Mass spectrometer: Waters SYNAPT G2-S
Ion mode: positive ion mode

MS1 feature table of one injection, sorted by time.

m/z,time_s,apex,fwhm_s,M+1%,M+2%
379.035,125,1.2e3,10,-,-
235.050,125,1.1e3,19,-,-
303.958,125,8.0e2,21,-,-
329.092,125,7.7e2,8,-,-
154.060,125,7.4e2,11,-,-
357.029,125,5.7e2,9,-,-
144.021,125,5.4e2,7,-,-
258.019,125,4.7e2,12,-,-
262.013,126,2.5e3,40,-,-
265.082,126,1.8e3,10,-,-
223.094,126,1.7e3,11,-,-
168.055,126,1.5e3,9,-,-
262.099,126,1.1e3,13,-,-
198.018,126,9.8e2,23,-,-
400.935,126,8.3e2,12,-,-
122.013,126,7.6e2,39,-,-
210.968,126,7.3e2,35,-,-
403.049,126,7.0e2,19,-,-
185.996,126,6.5e2,29,-,-
116.013,126,6.0e2,26,-,-
375.061,126,5.8e2,10,-,-
290.974,126,5.7e2,12,-,-
285.044,127,1.1e3,25,-,-
157.008,127,9.8e2,25,-,-
284.946,127,7.6e2,14,-,-
125.018,127,6.5e2,24,-,-
140.953,127,6.3e2,63,-,-
231.047,127,5.7e2,12,-,-
156.020,127,5.3e2,14,-,-
439.038,127,5.2e2,16,-,-
199.058,127,5.2e2,7,-,-
263.012,127,4.9e2,7,-,-
359.058,127,4.7e2,10,-,-
291.043,127,4.7e2,12,-,-
138.966,127,4.1e2,15,-,-
182.973,128,9.0e2,26,-,-
283.045,128,8.7e2,24,-,-
130.028,128,8.2e2,21,-,-
114.948,128,7.7e2,29,-,-
162.965,128,7.6e2,28,-,-
